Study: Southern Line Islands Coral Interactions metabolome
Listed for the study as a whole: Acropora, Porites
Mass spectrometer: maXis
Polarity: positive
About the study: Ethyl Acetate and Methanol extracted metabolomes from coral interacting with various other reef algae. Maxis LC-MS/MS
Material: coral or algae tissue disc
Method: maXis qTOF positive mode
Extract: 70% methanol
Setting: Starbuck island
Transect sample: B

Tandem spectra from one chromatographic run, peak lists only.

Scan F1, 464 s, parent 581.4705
peak_mz:
104.1169 125.0029 156.1161 174.1204 207.1157 207.1459 211.1039 212.1126 244.1804 254.0941 262.9211 277.1544 284.3078 284.9861 294.7557 297.2419 301.1675 302.2267 303.2267 305.1592 311.2638 334.1912 336.2575 337.2584 395.0642 475.2037 498.3895 576.8065
RA:
25 21 36 51 24 22 22 26 23 24 24 22 23 26 25 25 39 100 81 24 24 21 23 27 28 21 27 21

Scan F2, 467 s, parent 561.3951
peak_mz:
123.0853 126.0376 141.0730 153.1066 174.9962 193.0961 203.1532 220.9486 221.2742 247.1611 247.9270 259.1104 287.1205 292.1710 308.1393 315.2269 318.9662 333.1768 334.9959 385.0207 405.3011 446.8802 461.4290 499.3864 501.3486 509.3356 558.3713 559.3952
RA:
36 42 37 42 45 41 37 38 35 36 53 40 40 36 39 36 42 38 36 39 36 36 42 37 100 46 40 47

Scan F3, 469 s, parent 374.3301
peak_mz:
117.0789 119.0883 123.0787 133.0691 137.0873 157.1094 163.1242 179.1536 180.1015 183.1245 186.1537 187.1299 190.9777 191.0657 201.0762 216.1026 227.0584 243.0372 248.0587 251.0804 263.1793 273.1430 317.1559 319.2329 321.1883 321.2692 354.1626 374.3286
RA:
29 26 27 26 24 24 25 100 24 28 30 34 24 34 34 26 32 28 23 32 26 24 32 24 27 28 26 94

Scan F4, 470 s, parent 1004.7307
peak_mz:
174.2124 181.0965 206.9038 239.1246 288.9480 305.1731 371.2686 372.4033 373.2401 373.2772 373.2926 373.3969 374.3287 375.2075 375.2714 375.2775 375.3261 376.3392 377.2153 377.2870 379.2334 379.3048 427.2037 435.3259 535.3434 653.3873 654.4125 655.4047
RA:
4 3 4 4 4 4 3 4 7 4 4 4 100 3 4 4 34 12 5 5 4 4 4 4 4 5 5 4

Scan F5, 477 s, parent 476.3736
peak_mz:
157.1075 165.0799 169.0365 191.2061 215.1936 223.1831 234.1349 237.1313 276.2208 293.1552 305.2600 305.2844 306.2624 310.1814 343.2216 344.2253 349.2354 349.2651 361.2325 376.2910 387.3285 407.3914 411.2130 415.3716 467.7485 473.3810 474.8220 476.3703
RA:
23 24 22 21 22 27 21 23 21 22 20 22 30 22 100 46 54 20 94 20 21 25 21 21 26 21 23 28

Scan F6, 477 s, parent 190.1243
peak_mz:
87.0169 97.9771 102.9544 105.0100 109.0088 110.9816 112.9994 117.0359 121.0490 125.0897 133.0691 133.1124 134.0952 151.0155 151.0522 153.0299 154.0193 157.0377 160.1131 162.1013 163.0149 165.0231 169.1090 171.0444 171.0793 177.0427 177.0639 181.0751
RA:
37 35 33 95 35 100 64 32 39 39 32 38 39 36 41 34 38 36 37 48 33 41 35 52 50 42 39 43

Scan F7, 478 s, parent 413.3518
peak_mz:
95.0941 109.1065 111.0801 113.0078 121.1081 122.9727 123.1207 125.0654 147.0934 153.0639 159.0871 163.1573 165.1029 171.1158 189.0872 191.1208 251.9580 265.1754 273.1035 289.1476 303.3365 315.2340 331.2432 339.2901 347.3187 349.2286 357.3085 413.3517
RA:
42 19 22 70 21 20 22 23 23 86 23 24 19 21 25 23 26 20 19 21 20 22 21 20 21 21 25 100

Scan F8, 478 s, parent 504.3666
peak_mz:
116.0796 121.0731 151.0889 169.0991 195.1010 197.0954 207.1229 208.1798 211.0732 215.0680 236.1463 238.1469 254.1581 282.3365 305.2740 321.1598 332.2011 333.2039 337.1779 354.2076 387.2815 389.2896 392.2355 444.3431 501.4065 502.3383 502.4039 504.3702
RA:
26 26 37 25 25 55 24 22 24 24 26 25 37 30 25 29 25 41 23 27 24 28 29 33 30 58 32 100

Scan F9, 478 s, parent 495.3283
peak_mz:
109.0691 121.0753 125.0296 139.0783 161.0681 167.0806 170.1096 179.1145 182.1212 183.0754 185.0978 191.0850 225.1848 233.1117 235.1523 239.1370 296.1174 310.2007 321.1490 323.1635 327.2415 371.2385 381.1782 420.3487 433.2901 435.3105 493.3329 495.3228
RA:
31 28 30 73 33 48 37 34 34 68 76 29 30 33 30 31 30 52 32 41 34 30 30 30 46 36 78 100

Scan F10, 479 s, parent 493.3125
peak_mz:
111.0948 123.1273 165.0671 167.0844 183.0780 185.0968 206.0915 207.0813 216.1699 229.1356 275.1765 306.2032 322.3594 323.1675 341.3979 341.7289 343.2257 381.1817 383.2029 393.2661 430.2576 433.3661 434.3713 435.3063 435.3184 491.3640 491.4420 493.3185
RA:
37 46 81 73 55 55 36 64 34 34 36 34 67 43 34 34 37 83 38 53 36 31 32 42 44 40 50 100

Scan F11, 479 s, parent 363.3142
peak_mz:
102.9544 111.0969 114.9757 123.0875 123.1251 133.1059 134.9840 135.0858 139.0143 153.0722 155.0177 165.0287 179.0479 179.1542 180.1629 205.1582 215.1615 221.0107 227.1304 234.0639 261.0428 270.2886 302.1832 303.2672 305.2670 308.2441 343.2197 361.2935
RA:
24 32 27 48 26 26 24 27 25 26 32 41 33 100 24 25 32 26 24 30 26 25 27 27 32 29 41 30

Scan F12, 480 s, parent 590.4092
peak_mz:
186.1374 221.1364 223.1124 235.1515 252.0939 262.1488 265.1949 275.1401 275.1936 286.1701 286.3298 300.1901 331.1852 333.2959 335.2428 335.2860 356.2408 362.3073 380.2551 418.2416 423.2880 489.4848 528.3405 530.3724 534.3874 587.4619 588.3951 590.4028
RA:
14 15 19 14 14 15 16 14 14 14 15 15 16 14 20 18 14 24 17 18 14 14 22 31 33 40 22 100

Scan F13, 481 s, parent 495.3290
peak_mz:
103.0574 121.0709 139.0838 150.9554 167.0787 183.0766 185.0935 199.1137 216.1465 225.0931 234.1280 243.1644 254.3141 279.1895 291.0937 315.2587 318.1669 320.1549 333.3331 341.1993 377.2312 377.3613 395.2303 405.1127 435.3033 493.3154 493.3864 495.3239
RA:
20 35 23 23 30 51 100 22 21 42 22 20 22 21 23 21 21 20 20 22 32 30 21 21 27 45 31 77

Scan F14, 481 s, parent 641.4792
peak_mz:
95.0907 153.1017 195.1538 215.1527 219.1888 220.8066 230.1521 233.1908 254.1554 279.2028 304.1899 309.2654 333.2659 335.2402 336.2453 337.2533 343.2241 343.7224 344.7380 354.2375 361.1895 361.2965 389.2731 449.3958 464.3110 575.5643 638.3995 641.4834
RA:
20 19 20 20 19 24 22 19 20 19 20 20 19 41 20 21 20 22 19 22 19 26 35 26 19 20 19 100

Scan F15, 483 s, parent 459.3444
peak_mz:
135.0881 141.1416 193.0712 194.0709 211.0847 218.1615 227.1634 274.2231 278.1860 291.2465 307.1757 339.2021 343.2466 347.3149 349.2334 349.3209 349.8271 359.2036 389.3760 395.3491 399.2490 401.2201 403.2240 403.3439 417.2571 417.3059 457.3806 459.3433
RA:
10 9 10 11 9 10 9 9 10 10 10 9 9 9 15 11 11 10 10 10 10 11 9 9 10 10 100 52

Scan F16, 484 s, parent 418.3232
peak_mz:
123.0875 125.0667 135.0537 136.0522 137.0617 143.1134 149.0285 153.0641 154.0752 171.0767 181.0671 185.0581 193.0961 249.1330 284.0562 293.1723 305.1905 306.1872 309.1503 319.2649 331.2794 342.7195 349.2354 351.0828 361.2620 362.2649 401.3319 418.3199
RA:
11 18 27 10 9 11 10 100 10 28 11 9 16 12 9 11 11 28 20 11 11 10 18 10 17 10 13 16

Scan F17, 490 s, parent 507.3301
peak_mz:
85.9378 107.0930 125.1054 162.9921 173.1396 179.0848 197.0948 198.0955 219.0218 220.0206 236.1421 239.1173 253.1252 300.2177 335.1614 371.2615 391.2242 447.2892 448.4342 449.2664 449.3040 489.3282 493.5888 504.3574 504.4334 505.3098 505.3718 507.3274
RA:
14 16 14 24 23 27 100 19 14 14 27 20 14 15 23 18 15 19 14 20 24 29 15 35 17 14 32 49

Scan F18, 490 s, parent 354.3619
peak_mz:
95.0928 100.0831 101.0627 107.0919 109.1078 110.1109 115.0846 119.0904 121.1102 123.1295 128.1205 133.1059 140.1266 142.1317 145.1062 147.1228 173.0427 175.0278 219.1888 233.0753 233.2485 243.2358 264.2395 273.0871 283.1746 299.1805 307.2176 325.2390
RA:
37 36 36 45 100 52 49 45 37 52 48 42 41 38 41 49 46 42 53 39 36 37 38 38 38 38 53 45

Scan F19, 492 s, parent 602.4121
peak_mz:
151.0889 171.0689 207.1135 216.1231 231.1824 233.1026 246.1698 257.0800 257.1214 292.1738 292.2086 293.1690 307.1406 326.2305 335.2567 336.2393 338.7551 385.2864 393.3056 479.2998 490.2646 504.8803 527.2391 542.3777 543.4093 543.4268 576.3573 602.4073
RA:
18 18 18 18 18 17 19 21 18 21 21 50 18 18 20 21 19 17 19 18 19 19 23 45 33 29 21 100

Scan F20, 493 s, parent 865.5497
peak_mz:
250.1320 276.1712 330.9354 331.1707 335.2515 361.2208 377.2801 421.2103 421.2977 450.7513 453.2607 467.1202 472.3833 489.4452 502.4235 506.4066 507.3297 516.3694 532.4386 552.2072 553.2946 554.2944 555.2918 595.2363 614.1828 639.3561 672.8858 728.4059
RA:
10 10 11 9 10 13 12 10 11 10 12 11 12 10 10 10 10 14 10 12 100 42 10 10 10 10 10 10

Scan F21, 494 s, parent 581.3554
peak_mz:
95.0888 159.1273 195.1222 211.1541 220.0944 226.9655 236.1355 244.2084 251.0805 252.1919 274.1552 277.1048 327.1119 334.0967 335.2166 347.2074 366.2202 367.2553 391.3108 396.2480 407.3096 408.2879 412.2282 448.2825 537.3095 554.3607 578.2922 581.3538
RA:
7 7 8 7 7 10 7 8 9 7 7 7 7 7 13 9 6 7 7 7 8 6 7 7 7 9 7 100

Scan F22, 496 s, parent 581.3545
peak_mz:
174.1210 181.0939 199.1109 219.1210 223.1121 253.1632 266.1194 267.1226 271.1859 274.1598 275.1864 292.1823 293.1777 303.1251 304.1135 339.2132 383.2068 402.9962 423.3208 497.3991 521.4352 524.4041 537.3412 539.5165 553.3683 579.1944 579.3046 581.3531
RA:
8 8 9 13 8 9 10 8 9 14 9 9 9 8 8 8 9 8 8 9 8 8 8 8 9 11 8 100

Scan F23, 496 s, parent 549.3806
peak_mz:
133.1059 147.0886 169.0598 225.0867 227.0704 235.1502 236.1454 250.2139 258.1606 266.9058 280.1981 304.1949 335.2501 377.2242 378.2368 392.2814 419.2517 420.2441 437.2448 438.2498 439.2593 489.3547 490.3687 546.3667 546.4154 547.4078 547.4722 549.3818
RA:
12 11 12 17 12 18 12 12 15 13 12 11 14 35 13 12 12 14 24 16 14 37 12 11 15 17 13 100

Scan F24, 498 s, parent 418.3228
peak_mz:
99.0499 118.9319 123.1361 137.1083 149.1015 155.0759 155.1229 167.0498 171.0767 201.0536 204.1929 231.1134 235.1065 235.2256 237.0455 252.1350 252.1666 260.1849 275.2227 306.1849 306.2086 311.2006 316.2208 331.2577 333.1914 361.2927 375.2184 418.3268
RA:
43 57 43 58 52 43 45 58 43 43 44 42 50 58 43 60 49 53 44 88 84 42 43 52 47 44 43 100

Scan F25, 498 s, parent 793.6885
peak_mz:
45.9407 178.1336 181.1260 191.1208 194.1402 220.1810 221.1882 222.1941 236.1808 239.1431 249.2262 250.1956 251.1893 251.2130 266.1954 350.1883 362.3283 403.2560 406.3271 406.3637 407.3140 408.3380 411.3058 435.2761 437.2467 479.2911 518.8762 539.2207
RA:
15 13 13 15 13 22 47 28 26 15 13 100 22 13 43 17 17 13 13 14 21 25 15 18 13 13 15 13

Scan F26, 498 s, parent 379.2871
peak_mz:
95.0888 98.9897 109.0400 116.0603 119.0926 120.0961 121.1125 123.1251 125.1342 137.1362 138.1076 139.1012 152.0813 155.0193 168.9615 191.0602 197.1386 204.7706 209.1660 255.0447 263.1115 293.1518 305.2322 309.1604 313.2256 359.1319 377.2487 377.2824
RA:
27 100 28 32 31 26 34 37 31 25 28 26 27 56 32 35 27 26 25 32 26 26 25 26 28 28 39 25

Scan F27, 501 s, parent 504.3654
peak_mz:
190.1329 208.1438 218.1370 219.0061 223.1078 234.1255 236.1451 237.1322 237.1504 252.1388 254.1585 295.2121 332.2037 333.2007 372.2440 388.2754 389.3328 392.2227 392.2334 393.2398 443.3318 444.3374 445.3479 457.3166 501.4224 502.3507 502.3895 504.3671
RA:
9 9 8 9 9 14 35 11 7 9 27 7 23 8 6 12 8 11 15 7 12 42 17 7 8 10 8 100

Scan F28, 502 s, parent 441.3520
peak_mz:
109.0709 109.0899 109.1044 113.0100 123.1317 131.0950 135.0511 137.0698 137.1339 139.0918 153.0652 167.0498 173.1076 175.1647 177.1407 181.0616 191.0795 207.1960 209.0308 229.1346 230.1370 235.0058 241.1202 296.2133 325.1816 353.2530 387.3128 427.2325
RA:
100 25 35 24 25 23 26 27 23 21 38 26 25 26 21 78 26 24 21 29 21 22 21 23 24 27 27 27

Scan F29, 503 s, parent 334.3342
peak_mz:
85.1039 95.0933 96.0920 105.0797 107.0921 111.0528 117.0825 119.0974 123.0898 136.1521 137.0710 149.0359 164.1554 165.0722 166.0634 172.1249 189.1766 190.1452 196.0780 199.1840 200.1740 221.1558 240.2772 264.1813 290.1843 295.2094 313.2616 332.3564
RA:
24 40 37 28 57 28 43 26 25 28 25 26 29 26 25 28 32 27 31 23 26 30 26 24 28 40 27 100

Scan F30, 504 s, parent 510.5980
peak_mz:
70.9878 137.0990 182.0863 202.1360 204.1274 237.1558 246.1720 248.1522 249.1612 254.3009 255.2323 255.2991 266.1536 267.9702 282.3351 292.3141 294.2195 309.3074 315.1245 319.3752 378.2821 383.2808 447.4064 457.3336 494.5944 507.3577 508.5757 510.5942
RA:
13 13 15 15 14 14 13 30 16 13 14 19 17 13 18 13 16 16 14 13 18 13 13 14 24 22 15 100

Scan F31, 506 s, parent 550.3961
peak_mz:
151.0962 180.1149 181.0484 189.0763 207.0871 225.0910 247.1598 251.1043 251.1544 251.2445 276.1834 301.1530 308.1952 322.1852 323.2006 377.2133 378.2234 378.2505 419.2409 437.2437 453.2903 455.2885 489.3560 490.3411 490.3808 507.3073 548.4070 550.3898
RA:
14 16 17 18 15 35 16 15 15 19 25 18 15 40 23 72 16 37 23 30 16 15 54 26 19 14 21 100

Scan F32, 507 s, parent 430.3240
peak_mz:
119.1013 125.0318 125.1387 189.1228 191.0190 207.1501 215.1556 219.2301 255.1528 266.1478 273.2022 290.0453 313.2194 317.1772 317.2551 318.1902 319.1924 320.2019 339.3177 371.2615 373.2662 375.2454 375.3646 415.2470 421.2144 427.3701 428.3781 430.3223
RA:
13 10 12 11 19 11 10 11 14 12 10 10 11 11 12 45 12 11 12 18 14 11 18 11 12 17 27 100

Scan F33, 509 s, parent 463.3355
peak_mz:
121.0753 150.1167 151.1605 170.0629 173.1501 189.1037 191.1219 194.0570 233.2394 237.1906 271.0123 278.1550 285.1240 291.1752 294.1785 295.2104 297.2591 327.2523 331.2387 333.1902 351.2024 352.2379 376.3181 377.2531 461.2722 461.3441 461.3932 463.3347
RA:
13 13 11 13 16 11 20 12 13 11 12 19 11 13 12 11 14 12 11 13 46 17 12 11 16 31 22 100

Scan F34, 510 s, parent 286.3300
peak_mz:
100.1205 102.0993 108.1005 108.1440 109.1069 111.0873 125.0519 135.1043 145.1542 149.1088 149.9119 150.9568 155.0982 183.0195 186.1890 200.1149 205.0926 212.1619 213.0848 224.1611 233.0935 236.0536 237.0914 241.0492 260.0982 265.2759 284.3120 284.3461
RA:
37 90 46 31 38 27 38 26 42 25 31 39 33 27 39 42 29 28 29 41 29 26 38 27 37 33 100 39

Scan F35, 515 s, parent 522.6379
peak_mz:
125.0318 137.0407 151.1598 165.0978 179.0826 183.1515 190.1315 192.1541 198.0731 221.1321 242.1103 247.1723 249.1728 251.1302 262.1266 264.1406 264.1694 268.3255 327.2632 370.7632 380.2862 391.2675 444.4138 457.4145 460.3950 475.0216 520.4523 522.6392
RA:
16 16 14 13 12 13 12 20 12 12 13 12 14 12 15 20 28 13 15 13 14 12 13 12 12 12 14 100

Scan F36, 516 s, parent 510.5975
peak_mz:
104.1149 154.1008 191.1263 193.0684 202.0398 215.0710 219.0474 229.2080 236.1515 249.2702 254.3002 281.1151 282.3410 283.3465 286.3230 287.3330 296.3538 303.2568 332.2438 336.1883 423.2655 435.5046 492.5865 494.5755 508.2781 508.4262 508.5880 510.5987
RA:
12 7 6 6 7 6 8 6 7 6 21 6 7 7 11 6 6 7 7 7 7 6 14 6 6 6 22 100

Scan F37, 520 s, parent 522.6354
peak_mz:
109.9752 121.0731 125.1320 139.0847 144.9911 147.1224 151.0864 151.1647 190.0985 193.1763 226.2045 232.1707 235.0974 246.1376 275.1732 279.1804 287.3263 293.1689 297.1733 349.2838 413.2986 416.2291 457.3847 479.2859 481.2809 482.2939 513.3731 522.6357
RA:
11 11 11 11 14 13 12 14 16 11 13 12 12 11 12 11 11 12 13 12 11 11 13 11 19 11 14 100

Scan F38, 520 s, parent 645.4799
peak_mz:
139.0448 155.0263 161.1474 216.9374 243.2669 250.1950 263.1482 277.1531 289.1227 291.1474 301.1461 303.3157 305.1988 306.2276 333.3149 375.3727 377.2716 389.9536 396.2991 472.3058 477.4410 571.0511 586.4619 590.4385 609.3877 642.5701 643.5139 645.4765
RA:
30 30 35 57 35 36 30 31 33 31 39 35 42 33 34 35 30 31 53 31 32 31 35 60 32 34 79 100

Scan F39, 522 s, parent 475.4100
peak_mz:
111.1305 117.0962 122.1134 128.0500 135.1228 152.0961 195.1066 215.1527 223.0691 254.1935 263.1858 283.1779 291.1446 293.0974 299.2253 311.2042 341.2361 341.3286 343.2024 371.3153 377.2028 377.2608 403.2350 453.0319 459.3492 473.3544 473.4240 475.4099
RA:
27 29 22 25 21 23 22 26 21 21 21 21 21 36 25 24 23 27 22 24 21 23 30 22 26 30 98 100

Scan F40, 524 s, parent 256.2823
peak_mz:
84.0897 93.0771 96.0858 97.0951 97.1060 98.1009 101.0787 105.0778 109.1045 110.1026 119.0948 121.1147 132.9131 140.1501 152.0936 153.1042 157.0252 169.1867 171.1149 173.0217 182.2072 210.2354 223.0929 224.2466 238.2729 239.2681 252.9637 256.2786
RA:
40 30 33 32 37 58 29 29 32 33 32 43 38 33 31 40 34 30 33 40 34 30 36 58 100 41 34 46

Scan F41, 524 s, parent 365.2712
peak_mz:
98.0993 109.1065 123.0924 133.1059 149.0334 150.0338 157.0976 159.0897 159.1273 175.1042 176.1567 185.1232 191.0410 201.1694 203.0738 223.0870 223.1107 225.2565 226.9685 255.1337 256.2910 262.1890 289.1985 297.2660 300.9044 317.1240 343.2466 363.1876
RA:
28 27 33 24 98 36 41 30 25 48 29 27 25 33 37 27 36 27 35 32 100 31 27 27 28 27 26 25

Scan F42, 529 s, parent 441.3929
peak_mz:
99.0875 107.0868 109.0733 126.1494 135.0580 158.0695 163.1141 173.1501 181.0675 191.1873 197.1358 207.1931 209.2208 220.9472 227.1904 235.1798 240.9287 269.2556 277.2738 284.3179 285.2383 287.2703 288.2553 302.7995 341.2104 386.3029 395.2106 441.3909
RA:
14 14 16 13 26 21 14 19 19 14 13 15 16 13 15 13 13 13 13 13 17 14 16 17 14 15 14 100

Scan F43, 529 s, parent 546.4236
peak_mz:
125.0697 137.1013 179.0848 183.0782 185.0904 207.0820 213.2243 219.1269 225.0932 234.2132 246.1470 265.1366 275.1501 276.2242 277.1545 283.1713 360.8691 361.2549 415.3079 437.2426 477.3714 489.3528 490.3552 543.4521 543.5834 544.3973 544.4488 546.4169
RA:
11 11 10 18 18 41 12 11 100 11 13 11 12 12 11 12 12 12 12 29 12 31 12 17 10 21 13 38

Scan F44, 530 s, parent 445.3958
peak_mz:
90.9863 96.0968 147.0500 158.9667 167.0550 169.1142 171.0403 177.0031 179.1172 190.1864 192.0217 201.0536 206.1715 220.1181 222.1396 224.1317 229.1387 246.1657 267.1270 279.1432 329.2466 345.3481 351.2880 375.3495 392.3037 400.2878 443.3792 445.3961
RA:
18 14 14 26 15 16 14 14 17 17 16 15 16 16 16 16 14 15 17 17 17 17 31 16 16 14 55 100

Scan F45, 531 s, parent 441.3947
peak_mz:
73.0400 94.9937 95.0907 107.0518 107.0909 108.0633 109.0720 109.1065 111.1263 121.1130 123.1249 129.0972 135.1238 137.1372 154.0736 171.0793 181.0616 183.0626 210.0998 235.1401 255.1592 292.9543 309.1919 322.2773 368.0661 399.2809 406.3958 441.3938
RA:
25 27 26 31 24 26 59 26 28 26 28 27 26 26 24 27 44 24 24 25 26 26 31 28 27 24 25 100

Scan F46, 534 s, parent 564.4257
peak_mz:
130.0874 151.1574 156.0789 158.9717 197.0967 201.1750 210.1373 226.9706 229.1116 240.1450 249.1320 251.1499 284.9795 352.7369 370.2885 461.2966 482.4190 493.3545 497.2999 501.4247 504.2927 504.4097 505.3924 537.4105 561.4413 561.4777 562.4358 564.4202
RA:
51 75 49 43 76 50 59 68 44 59 50 48 52 47 79 45 100 43 56 54 44 50 62 47 80 61 45 86

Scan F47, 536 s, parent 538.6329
peak_mz:
76.9473 109.1065 151.0864 163.1522 169.1017 173.1632 181.1352 181.1716 188.1169 197.0988 204.1502 219.0179 231.1951 236.1494 265.1508 278.3122 310.3094 315.1811 354.2413 367.8447 370.2804 438.3129 478.8642 495.3011 496.3047 535.4346 536.6492 538.6314
RA:
12 17 24 13 13 12 13 12 14 15 14 11 13 30 13 11 12 12 11 12 12 15 13 14 13 12 90 100

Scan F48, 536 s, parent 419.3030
peak_mz:
98.9845 107.0961 108.0591 109.1089 118.9298 123.0908 123.1251 140.8769 149.0675 161.1095 171.1731 177.1752 191.1896 226.1297 235.1538 241.1203 251.1467 279.1795 283.1847 289.2289 303.2395 305.2079 309.1779 362.2695 363.1490 417.3181 417.3995 419.3062
RA:
16 22 20 20 15 15 16 20 18 21 15 15 18 20 20 18 17 16 17 15 18 15 16 19 17 38 16 100

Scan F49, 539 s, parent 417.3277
peak_mz:
113.0608 124.1254 149.1379 163.0938 175.1200 176.0616 187.0945 193.0906 199.1082 245.1238 256.9236 261.1587 305.1558 305.2253 321.2347 334.2314 345.4147 360.2342 363.3197 380.2203 385.1263 385.2999 385.3489 386.3029 387.3090 402.3054 415.1943 417.3253
RA:
64 49 72 53 53 49 81 48 56 55 55 57 51 53 59 59 49 59 100 63 49 61 53 77 52 65 51 57

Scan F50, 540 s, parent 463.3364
peak_mz:
111.0570 123.1251 125.0329 137.1502 139.0425 141.0643 159.0771 165.1746 175.1753 189.1091 197.0101 211.1368 239.2047 254.1618 255.1020 308.1743 331.2686 333.1733 351.1995 352.2006 353.2211 399.3803 403.3533 404.2079 415.3890 442.3560 461.4046 463.3381
RA:
12 11 12 13 12 19 12 11 11 19 12 13 11 12 12 11 11 13 30 16 18 11 18 13 12 11 16 100

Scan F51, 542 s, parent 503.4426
peak_mz:
121.0728 162.9946 164.0331 189.0544 193.0946 203.1135 221.0641 223.1078 233.1756 234.2010 275.1369 279.1114 279.1862 299.0601 306.1998 313.7163 364.8122 376.3799 379.2700 391.2489 393.2446 415.4262 417.3263 441.4431 443.3529 485.4303 501.4297 503.4412
RA:
44 36 35 36 50 39 31 31 39 42 34 31 66 32 31 31 36 36 31 56 72 45 45 37 35 72 58 100
